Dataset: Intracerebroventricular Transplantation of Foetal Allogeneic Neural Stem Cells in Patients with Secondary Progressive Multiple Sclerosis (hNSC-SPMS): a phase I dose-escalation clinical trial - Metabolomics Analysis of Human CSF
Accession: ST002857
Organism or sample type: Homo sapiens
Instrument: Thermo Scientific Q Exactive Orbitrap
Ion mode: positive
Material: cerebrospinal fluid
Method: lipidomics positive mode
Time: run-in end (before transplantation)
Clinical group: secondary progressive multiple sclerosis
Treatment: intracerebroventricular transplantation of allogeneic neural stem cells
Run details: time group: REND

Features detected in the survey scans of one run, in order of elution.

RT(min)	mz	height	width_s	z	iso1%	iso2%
4.44	262.1500	2.3e5	52	-	-	-
4.44	167.1543	8.1e4	170	-	-	-
4.44	642.3425	6.3e4	86	-	-	-
4.44	660.3528	6.3e4	78	-	-	-
4.44	243.1190	5.0e4	46	-	-	-
4.44	228.0196	4.9e4	79	-	-	-
4.44	173.0962	4.7e4	87	-	-	-
4.44	482.4052	3.7e4	133	-	-	-
4.44	184.1697	3.7e4	95	-	-	-
4.44	472.1315	3.1e4	52	-	-	-
4.44	420.2647	3.0e4	90	-	-	-
4.44	244.1907	2.2e4	79	-	-	-
4.44	419.1282	2.0e4	20	-	-	-
4.46	220.1394	2.2e4	40	-	-	-
4.46	284.1857	2.0e4	72	-	-	-
4.46	203.0626	1.8e4	31	-	-	-
4.46	205.0671	1.7e4	20	-	-	-
4.46	198.0801	1.6e4	16	-	-	-
4.48	169.1700	2.5e5	90	-	-	-
4.48	184.1890	7.8e4	87	-	-	-
4.48	441.1756	3.5e4	43	-	-	-
4.48	480.9265	2.2e4	33	-	-	-
4.48	351.0014	2.1e4	46	-	-	-
4.48	479.2846	2.1e4	59	-	-	-
4.48	257.1004	1.7e4	14	-	-	-
4.48	231.0683	1.7e4	26	-	-	-
4.48	644.9324	1.7e4	9	-	-	-
4.50	251.1641	2.8e5	96	-	-	-
4.50	418.2224	1.7e5	93	-	-	-
4.50	461.2897	1.2e5	94	-	-	-
4.50	226.1801	4.3e4	106	-	-	-
4.50	264.1475	4.3e4	52	-	-	-
4.50	225.2091	3.9e4	53	-	-	-
4.50	417.1316	3.7e4	46	-	-	-
4.50	479.1855	3.5e4	48	-	-	-
4.50	526.2816	3.0e4	78	-	-	-
4.50	257.1682	2.9e4	132	-	-	-
4.50	241.1732	2.3e4	69	-	-	-
4.50	198.1853	2.2e4	76	-	-	-
4.50	527.1859	2.1e4	50	-	-	-
